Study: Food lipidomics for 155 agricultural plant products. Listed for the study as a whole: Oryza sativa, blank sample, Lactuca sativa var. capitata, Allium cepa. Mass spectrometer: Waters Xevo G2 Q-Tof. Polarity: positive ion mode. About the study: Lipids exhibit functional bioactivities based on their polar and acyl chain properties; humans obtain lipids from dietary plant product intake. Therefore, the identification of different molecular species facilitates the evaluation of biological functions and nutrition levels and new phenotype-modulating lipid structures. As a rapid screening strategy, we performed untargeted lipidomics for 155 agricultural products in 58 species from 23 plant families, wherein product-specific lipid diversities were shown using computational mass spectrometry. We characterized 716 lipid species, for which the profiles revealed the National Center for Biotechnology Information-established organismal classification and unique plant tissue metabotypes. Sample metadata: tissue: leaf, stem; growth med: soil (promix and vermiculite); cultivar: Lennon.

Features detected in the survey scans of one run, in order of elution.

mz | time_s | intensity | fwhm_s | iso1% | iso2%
713.499 | 384 | 9.0e2 | 8 | - | -
759.556 | 384 | 8.1e2 | 9 | - | -
882.721 | 384 | 6.4e2 | 8 | - | -
914.823 | 384 | 6.4e2 | 4 | 62 | -
1443.925 | 384 | 5.8e2 | 5 | 115 | -
680.602 | 384 | 4.1e2 | 5 | - | -
614.572 | 384 | 3.8e2 | 6 | - | -
779.529 | 384 | 3.7e2 | 17 | - | -
650.651 | 384 | 3.5e2 | 6 | - | -
739.483 | 385 | 9.2e2 | 4 | - | -
737.487 | 385 | 8.8e2 | 4 | - | -
846.718 | 385 | 6.6e2 | 3 | - | -
894.566 | 385 | 6.6e2 | 11 | - | -
832.241 | 386 | 1.4e3 | 6 | 82 | 63
714.496 | 386 | 9.0e2 | 7 | - | -
650.620 | 386 | 7.0e2 | 7 | - | -
536.429 | 386 | 6.0e2 | 22 | - | -
551.430 | 386 | 5.7e2 | 7 | - | -
873.698 | 386 | 4.4e2 | 7 | - | -
700.604 | 386 | 3.6e2 | 6 | - | -
908.735 | 386 | 1.1e3 | 8 | 64 | -
757.555 | 386 | 8.1e2 | 15 | - | -
1056.810 | 386 | 6.8e2 | 7 | - | -
749.616 | 386 | 6.7e2 | 8 | 61 | -
753.726 | 386 | 5.5e2 | 5 | - | -
1466.926 | 386 | 4.9e2 | 7 | - | -
188.961 | 386 | 4.5e2 | 5 | - | -
928.768 | 386 | 4.3e2 | 5 | - | -
391.284 | 387 | 1.4e3 | 35 | - | -
1029.765 | 387 | 1.0e3 | 4 | - | -
887.770 | 387 | 5.8e2 | 6 | - | -
752.721 | 387 | 5.2e2 | 5 | - | -
207.163 | 387 | 4.4e2 | 14 | - | -
597.469 | 387 | 4.2e2 | 7 | - | -
873.750 | 387 | 3.8e2 | 4 | - | -
691.515 | 387 | 3.4e2 | 6 | - | -
782.572 | 388 | 6.6e2 | 8 | - | -
760.567 | 388 | 5.8e2 | 10 | - | -
914.765 | 388 | 5.4e2 | 6 | - | -
581.427 | 389 | 8.3e2 | 11 | - | -
170.125 | 389 | 7.9e2 | 6 | - | -
685.605 | 390 | 8.8e2 | 7 | - | -
690.495 | 390 | 8.1e2 | 13 | - | -
461.372 | 390 | 8.0e2 | 11 | - | -
886.735 | 390 | 7.4e2 | 7 | - | -
568.567 | 390 | 4.4e2 | 4 | - | -
872.732 | 390 | 4.0e2 | 7 | - | -
787.610 | 390 | 3.4e2 | 6 | - | -
896.699 | 391 | 6.6e2 | 10 | 60 | -
780.638 | 391 | 6.6e2 | 5 | - | -
747.598 | 391 | 4.0e2 | 12 | - | -
521.509 | 392 | 6.4e2 | 7 | - | -
878.675 | 392 | 4.9e2 | 10 | - | -
772.275 | 393 | 1.0e3 | 6 | 59 | -
846.691 | 393 | 9.0e2 | 9 | - | -
904.536 | 393 | 7.6e2 | 5 | - | -
878.658 | 393 | 5.7e2 | 8 | - | -
907.536 | 393 | 5.0e2 | 10 | - | -
748.612 | 393 | 4.0e2 | 9 | - | -
854.661 | 393 | 3.8e2 | 7 | - | -
781.631 | 393 | 3.3e2 | 13 | - | -
690.507 | 394 | 9.1e2 | 8 | - | -
896.712 | 394 | 8.8e2 | 9 | - | -
537.504 | 394 | 5.0e2 | 4 | - | -
597.501 | 394 | 4.9e2 | 5 | - | -
1059.832 | 394 | 4.7e2 | 6 | - | -
897.737 | 394 | 4.1e2 | 9 | - | -
1467.907 | 394 | 4.0e2 | 5 | - | -
784.588 | 395 | 9.9e2 | 9 | - | -
784.658 | 395 | 6.8e2 | 10 | - | -
872.700 | 395 | 5.9e2 | 4 | - | -
171.152 | 395 | 5.1e2 | 8 | - | -
693.454 | 395 | 3.5e2 | 15 | - | -
1051.810 | 396 | 1.2e3 | 3 | 38 | -
171.148 | 396 | 8.6e2 | 10 | - | -
695.624 | 396 | 7.8e2 | 7 | - | -
710.477 | 396 | 7.5e2 | 16 | - | -
712.487 | 397 | 8.8e2 | 13 | - | -
765.603 | 397 | 5.7e2 | 7 | - | -
824.683 | 397 | 5.4e2 | 10 | - | -
207.159 | 397 | 5.3e2 | 5 | - | -
147.932 | 397 | 1.4e3 | 51 | - | -
1076.836 | 397 | 7.7e2 | 8 | - | -
691.502 | 397 | 5.8e2 | 6 | - | -
1468.946 | 397 | 4.9e2 | 9 | - | -
780.542 | 398 | 9.7e2 | 11 | - | -
517.490 | 398 | 5.8e2 | 5 | - | -
782.558 | 398 | 4.8e2 | 5 | - | -
695.453 | 398 | 4.4e2 | 9 | - | -
568.419 | 398 | 3.4e2 | 4 | - | -
1436.958 | 398 | 5.5e2 | 7 | - | -
825.689 | 398 | 5.5e2 | 2 | - | -
139.121 | 398 | 4.0e2 | 4 | - | -
894.543 | 398 | 1.3e3 | 8 | 64 | -
1032.813 | 398 | 8.4e2 | 3 | - | -
1033.794 | 398 | 8.1e2 | 4 | 29 | -
142.122 | 398 | 7.2e2 | 5 | - | -
874.582 | 398 | 5.7e2 | 11 | - | -
1447.899 | 398 | 3.3e2 | 1 | - | -
884.711 | 399 | 9.6e2 | 6 | - | -
1446.955 | 399 | 9.3e2 | 8 | - | -
902.764 | 399 | 8.9e2 | 2 | - | -
1000.806 | 399 | 7.6e2 | 4 | - | -
897.714 | 399 | 4.5e2 | 2 | - | -
1006.788 | 399 | 4.2e2 | 1 | - | -
843.699 | 399 | 4.0e2 | 2 | - | -
873.729 | 399 | 3.7e2 | 5 | - | -
183.147 | 399 | 6.4e2 | 4 | - | -
301.214 | 399 | 4.9e2 | 1 | - | -
1001.796 | 399 | 4.6e2 | 1 | - | -
711.483 | 399 | 3.3e2 | 2 | - | -
757.556 | 399 | 1.0e3 | 4 | - | -
884.751 | 399 | 8.3e2 | 5 | - | -
114.091 | 399 | 6.5e2 | 5 | - | -
691.521 | 399 | 4.2e2 | 2 | - | -
595.474 | 399 | 4.0e2 | 2 | - | -
391.286 | 399 | 1.5e3 | 2 | - | -
783.637 | 399 | 1.3e3 | 3 | - | -
865.695 | 399 | 1.1e3 | 3 | - | -
885.726 | 399 | 7.4e2 | 2 | - | -
111.092 | 399 | 6.4e2 | 16 | - | -
207.157 | 399 | 5.4e2 | 2 | - | -
896.700 | 399 | 4.8e2 | 2 | - | -
1467.874 | 399 | 4.6e2 | 2 | - | -
170.130 | 400 | 1.4e3 | 2 | - | -
866.688 | 400 | 9.3e2 | 4 | - | -
710.468 | 400 | 8.3e2 | 2 | - | -
782.566 | 400 | 7.6e2 | 7 | - | -
594.582 | 400 | 6.1e2 | 7 | - | -
137.105 | 400 | 6.1e2 | 2 | - | -
555.447 | 400 | 4.9e2 | 4 | - | -
1437.974 | 400 | 4.2e2 | 10 | - | -
619.570 | 400 | 4.2e2 | 4 | - | -
781.531 | 400 | 4.0e2 | 5 | - | -
689.494 | 400 | 8.0e2 | 3 | - | -
1077.846 | 400 | 6.6e2 | 4 | - | -
575.496 | 400 | 5.0e2 | 3 | - | -
902.788 | 400 | 4.7e2 | 2 | - | -
429.324 | 400 | 4.3e2 | 2 | - | -
872.713 | 400 | 9.0e2 | 4 | 30 | 27
535.434 | 400 | 8.0e2 | 2 | - | -
866.702 | 400 | 6.6e2 | 3 | - | -
183.151 | 400 | 4.8e2 | 2 | - | -
1445.962 | 400 | 8.1e2 | 2 | - | -
709.681 | 400 | 6.7e2 | 2 | - | -
896.719 | 400 | 6.0e2 | 2 | - | -
693.452 | 400 | 5.5e2 | 3 | - | -
787.613 | 400 | 5.3e2 | 2 | - | -
392.289 | 400 | 5.1e2 | 2 | - | -
888.759 | 401 | 7.5e2 | 2 | - | -
739.693 | 401 | 7.1e2 | 2 | - | -
862.750 | 401 | 9.0e2 | 2 | - | -
760.577 | 401 | 5.6e2 | 3 | - | -
697.697 | 401 | 4.5e2 | 1 | - | -
199.162 | 401 | 4.5e2 | 2 | - | -
171.154 | 401 | 4.5e2 | 2 | - | -
881.636 | 401 | 3.2e2 | 2 | - | -
594.475 | 401 | 4.1e2 | 2 | - | -
880.631 | 401 | 3.6e2 | 2 | - | -
894.523 | 402 | 1.1e3 | 2 | - | -
708.684 | 402 | 1.5e3 | 4 | 51 | -
778.547 | 402 | 5.8e2 | 3 | - | -
151.124 | 402 | 4.7e2 | 17 | - | -
1467.929 | 402 | 4.4e2 | 2 | - | -
251.184 | 402 | 3.7e2 | 2 | - | -
1437.951 | 402 | 3.6e2 | 3 | - | -
169.134 | 402 | 1.6e3 | 97 | - | -
714.520 | 402 | 7.4e2 | 1 | - | -
537.510 | 402 | 6.6e2 | 2 | - | -
887.737 | 402 | 4.0e2 | 3 | - | -
760.587 | 402 | 3.7e2 | 2 | - | -
782.558 | 402 | 5.7e2 | 2 | 57 | -
581.467 | 402 | 5.7e2 | 5 | - | -
784.670 | 402 | 4.6e2 | 2 | - | -
908.533 | 402 | 3.7e2 | 4 | - | -
1027.820 | 403 | 6.7e2 | 1 | - | -
710.462 | 403 | 4.2e2 | 4 | - | -
207.163 | 403 | 3.8e2 | 2 | - | -
689.478 | 403 | 3.3e2 | 2 | - | -
910.754 | 403 | 1.5e3 | 4 | - | -
894.554 | 403 | 7.1e2 | 4 | - | -
778.533 | 403 | 6.2e2 | 16 | - | -
710.490 | 403 | 5.1e2 | 3 | 71 | -
338.342 | 403 | 4.8e2 | 12 | - | -
882.664 | 403 | 4.3e2 | 3 | - | -
886.745 | 403 | 1.0e3 | 6 | - | -
129.105 | 403 | 9.8e2 | 2 | - | -
171.151 | 403 | 6.7e2 | 6 | - | -
536.436 | 403 | 5.8e2 | 1 | - | -
1461.963 | 403 | 5.7e2 | 3 | - | -
930.621 | 403 | 5.2e2 | 3 | - | -
580.557 | 403 | 5.0e2 | 3 | - | -
1438.963 | 403 | 3.9e2 | 1 | - | -
912.759 | 403 | 8.8e2 | 2 | 47 | -
930.603 | 403 | 5.3e2 | 2 | - | -
566.550 | 403 | 4.5e2 | 2 | - | -
573.477 | 403 | 4.0e2 | 1 | - | -
427.382 | 403 | 3.7e2 | 2 | - | -
595.581 | 403 | 3.6e2 | 4 | - | -
952.782 | 403 | 3.6e2 | 2 | - | -
893.522 | 404 | 1.2e3 | 2 | - | -
111.089 | 404 | 4.1e2 | 2 | - | -
553.541 | 404 | 8.8e2 | 6 | - | -
892.539 | 404 | 8.0e2 | 7 | - | -
1026.817 | 404 | 6.7e2 | 4 | - | -
593.471 | 404 | 6.6e2 | 2 | - | -
861.723 | 404 | 5.3e2 | 1 | - | -
392.285 | 404 | 3.9e2 | 3 | - | -
884.707 | 404 | 8.8e2 | 4 | - | -
1103.838 | 404 | 4.6e2 | 1 | - | -
716.525 | 404 | 4.0e2 | 5 | - | -
594.483 | 404 | 3.5e2 | 3 | - | -
190.958 | 404 | 1.1e3 | 11 | - | -
149.024 | 404 | 9.8e2 | 7 | - | -
757.557 | 404 | 9.5e2 | 4 | - | -
1059.828 | 404 | 8.1e2 | 2 | - | -
505.497 | 404 | 8.1e2 | 5 | - | -
183.149 | 404 | 6.7e2 | 18 | - | -
860.719 | 404 | 5.7e2 | 2 | - | -
217.111 | 404 | 4.2e2 | 3 | - | -
580.569 | 404 | 4.0e2 | 2 | - | -
199.169 | 404 | 4.0e2 | 4 | - | -
557.493 | 404 | 3.6e2 | 2 | - | -
911.760 | 405 | 7.3e2 | 3 | - | -
582.582 | 405 | 6.5e2 | 2 | - | -
872.705 | 405 | 1.0e3 | 2 | - | -
762.676 | 405 | 7.7e2 | 2 | - | -
851.623 | 405 | 6.8e2 | 2 | - | -
873.553 | 405 | 6.5e2 | 3 | - | -
786.595 | 405 | 6.3e2 | 4 | - | -
1438.992 | 405 | 4.9e2 | 2 | - | -
1058.835 | 405 | 4.9e2 | 4 | - | -
856.693 | 405 | 4.0e2 | 2 | - | -
930.638 | 405 | 3.5e2 | 2 | - | -
882.697 | 405 | 1.6e3 | 5 | - | -
712.498 | 405 | 1.0e3 | 2 | - | -
784.579 | 405 | 9.4e2 | 6 | - | -
714.508 | 405 | 7.8e2 | 9 | 29 | -
778.548 | 405 | 7.2e2 | 4 | 75 | -
537.518 | 405 | 6.6e2 | 7 | - | -
710.474 | 405 | 6.5e2 | 4 | - | -
951.780 | 405 | 3.9e2 | 2 | - | -
907.510 | 406 | 5.2e2 | 2 | - | -
884.691 | 406 | 3.9e2 | 7 | - | -
870.632 | 406 | 3.9e2 | 3 | - | -
850.617 | 406 | 1.1e3 | 3 | - | -
582.572 | 406 | 8.8e2 | 4 | - | -
1439.947 | 406 | 5.2e2 | 1 | - | -
139.122 | 406 | 3.8e2 | 3 | - | -
594.580 | 406 | 1.1e3 | 3 | - | -
759.581 | 406 | 6.0e2 | 3 | - | -
125.108 | 406 | 5.6e2 | 13 | - | -
301.219 | 406 | 5.0e2 | 4 | - | -
593.455 | 406 | 3.9e2 | 2 | - | -
912.748 | 406 | 3.7e2 | 3 | - | -
671.638 | 406 | 3.7e2 | 2 | - | -
149.931 | 406 | 1.5e3 | 6 | - | -
872.689 | 406 | 1.1e3 | 2 | - | -
155.119 | 406 | 4.8e2 | 7 | - | -
790.697 | 406 | 4.1e2 | 1 | - | -
567.423 | 406 | 4.0e2 | 2 | - | -
898.711 | 406 | 3.3e2 | 3 | - | -
749.616 | 407 | 1.3e3 | 2 | - | -
762.684 | 407 | 8.0e2 | 3 | 74 | -
566.560 | 407 | 6.9e2 | 6 | - | -
708.642 | 407 | 6.1e2 | 4 | - | -
851.607 | 407 | 5.1e2 | 1 | 60 | -
450.356 | 407 | 3.9e2 | 3 | - | -
914.779 | 407 | 3.7e2 | 4 | - | -
883.732 | 407 | 3.5e2 | 3 | - | -
703.624 | 407 | 3.5e2 | 2 | - | -
780.551 | 407 | 1.1e3 | 18 | - | -
894.533 | 407 | 1.1e3 | 3 | - | -
554.446 | 407 | 7.6e2 | 8 | - | -
748.670 | 407 | 7.2e2 | 1 | - | -
593.477 | 407 | 6.9e2 | 4 | - | -
595.480 | 407 | 4.8e2 | 5 | - | -
554.545 | 407 | 4.2e2 | 2 | - | -
756.542 | 407 | 1.2e3 | 6 | - | -
761.678 | 407 | 3.8e2 | 3 | - | -
301.211 | 407 | 3.7e2 | 4 | - | -
565.553 | 407 | 1.1e3 | 7 | - | -
759.567 | 407 | 1.0e3 | 3 | - | -
536.440 | 407 | 7.3e2 | 4 | - | -
139.126 | 407 | 6.3e2 | 3 | - | -
942.844 | 407 | 6.2e2 | 4 | - | -
908.515 | 407 | 5.7e2 | 2 | - | -
782.569 | 407 | 4.8e2 | 5 | - | -
1465.967 | 408 | 1.2e3 | 3 | - | -
149.936 | 408 | 6.6e2 | 4 | - | -
756.576 | 408 | 6.2e2 | 4 | - | -
1467.964 | 408 | 5.0e2 | 5 | 47 | -
784.565 | 408 | 1.2e3 | 5 | - | -
750.613 | 408 | 1.0e3 | 3 | - | -
670.643 | 408 | 9.7e2 | 4 | - | -
1439.983 | 408 | 7.0e2 | 12 | - | -
1447.956 | 408 | 5.3e2 | 9 | - | -
156.135 | 408 | 5.3e2 | 6 | - | -
575.504 | 408 | 4.4e2 | 4 | - | -
713.499 | 408 | 4.0e2 | 6 | - | -
872.718 | 408 | 3.5e2 | 6 | - | -
895.531 | 409 | 6.6e2 | 8 | 48 | -
670.617 | 409 | 6.1e2 | 4 | - | -
783.569 | 409 | 4.0e2 | 5 | - | -
786.586 | 409 | 3.7e2 | 6 | - | -
691.491 | 409 | 3.4e2 | 3 | - | -
682.623 | 410 | 1.5e3 | 4 | - | -
437.467 | 410 | 1.1e3 | 4 | - | -
1438.958 | 410 | 6.9e2 | 8 | - | -
1008.803 | 410 | 6.9e2 | 4 | 89 | -
730.691 | 410 | 6.5e2 | 5 | 63 | -
855.533 | 410 | 5.5e2 | 4 | - | -
784.597 | 410 | 4.7e2 | 6 | - | -
710.702 | 410 | 4.2e2 | 4 | - | -
217.193 | 410 | 3.7e2 | 5 | - | -
279.095 | 410 | 3.5e2 | 4 | - | -
758.723 | 410 | 1.1e3 | 4 | - | -
744.704 | 410 | 1.0e3 | 6 | - | -
1052.830 | 410 | 9.8e2 | 4 | 58 | -
437.473 | 410 | 9.4e2 | 7 | 47 | -
809.536 | 410 | 7.2e2 | 6 | - | -
714.478 | 410 | 6.0e2 | 6 | - | -
870.620 | 410 | 5.4e2 | 6 | - | -
636.579 | 410 | 5.3e2 | 3 | - | -
129.103 | 410 | 5.2e2 | 7 | - | -
719.700 | 410 | 5.2e2 | 6 | - | -
693.454 | 410 | 4.5e2 | 6 | - | -
730.650 | 410 | 3.4e2 | 3 | - | -
710.480 | 411 | 1.2e3 | 6 | - | -
712.491 | 411 | 9.8e2 | 7 | - | -
1461.949 | 411 | 6.9e2 | 3 | - | -
700.675 | 411 | 6.7e2 | 5 | - | -
436.487 | 411 | 5.5e2 | 5 | - | -
895.563 | 411 | 4.2e2 | 6 | - | -
338.349 | 411 | 3.8e2 | 7 | - | -
750.636 | 411 | 9.8e2 | 3 | - | -
580.466 | 411 | 7.5e2 | 5 | - | -
871.688 | 411 | 6.2e2 | 3 | - | -
782.559 | 411 | 5.3e2 | 6 | - | -
554.454 | 411 | 5.2e2 | 4 | - | -
1448.990 | 411 | 3.3e2 | 5 | - | -
759.728 | 412 | 6.4e2 | 3 | - | -
745.696 | 412 | 4.7e2 | 5 | - | -
907.259 | 412 | 1.5e3 | 6 | 79 | -
857.529 | 412 | 6.3e2 | 6 | - | -
909.527 | 412 | 4.2e2 | 4 | - | -
787.594 | 412 | 3.7e2 | 7 | - | -
1462.945 | 413 | 5.8e2 | 9 | - | -
760.571 | 413 | 4.3e2 | 7 | 40 | -
906.250 | 413 | 1.3e3 | 4 | - | -
111.094 | 413 | 5.4e2 | 11 | - | -
1464.991 | 414 | 1.7e3 | 12 | - | -
553.449 | 414 | 6.5e2 | 7 | - | -
710.472 | 414 | 6.3e2 | 9 | - | -
895.549 | 414 | 4.1e2 | 6 | - | -
910.258 | 414 | 3.6e2 | 3 | - | -
972.533 | 415 | 1.1e3 | 4 | - | -
812.652 | 415 | 8.3e2 | 7 | 42 | -
689.491 | 415 | 7.0e2 | 9 | - | -
207.159 | 415 | 4.8e2 | 6 | - | -
784.585 | 415 | 4.7e2 | 3 | - | -
1447.976 | 415 | 4.4e2 | 10 | - | -
786.607 | 415 | 6.6e2 | 5 | - | -
485.768 | 415 | 5.5e2 | 5 | 73 | -
901.542 | 415 | 4.2e2 | 5 | 95 | -
549.534 | 415 | 3.3e2 | 7 | - | -
190.960 | 416 | 6.3e2 | 4 | - | -
296.257 | 416 | 6.1e2 | 3 | - | -
1462.969 | 416 | 5.1e2 | 5 | - | -
971.535 | 416 | 4.2e2 | 4 | - | -
338.340 | 416 | 4.1e2 | 5 | - | -
868.667 | 416 | 3.6e2 | 5 | - | -
552.420 | 416 | 7.8e2 | 5 | - | -
155.112 | 416 | 7.7e2 | 3 | - | -
712.499 | 416 | 6.1e2 | 4 | - | -
487.271 | 416 | 4.8e2 | 5 | - | -
760.583 | 416 | 4.5e2 | 4 | - | -
812.677 | 416 | 3.4e2 | 4 | - | -
392.288 | 416 | 3.4e2 | 3 | - | -
749.609 | 417 | 6.4e2 | 4 | - | -
892.536 | 417 | 6.0e2 | 6 | - | -
1448.984 | 417 | 5.8e2 | 4 | - | -
550.526 | 417 | 5.0e2 | 4 | - | -
487.261 | 417 | 3.6e2 | 5 | - | -
830.690 | 417 | 3.4e2 | 4 | - | -
767.652 | 417 | 4.5e2 | 3 | - | -
813.640 | 417 | 3.4e2 | 4 | - | -
595.487 | 418 | 8.5e2 | 12 | 62 | -
1438.953 | 418 | 5.8e2 | 3 | - | -
888.755 | 418 | 5.1e2 | 5 | - | -
757.548 | 418 | 7.4e2 | 4 | - | -
898.722 | 418 | 7.1e2 | 3 | - | -
887.750 | 418 | 5.0e2 | 5 | - | -
781.561 | 418 | 4.8e2 | 5 | - | -
928.780 | 418 | 3.3e2 | 2 | - | -
149.024 | 419 | 1.0e3 | 10 | - | -
712.491 | 419 | 7.6e2 | 2 | - | -
747.600 | 419 | 6.5e2 | 4 | - | -
536.513 | 419 | 6.3e2 | 2 | - | -
1010.852 | 419 | 5.8e2 | 3 | - | -
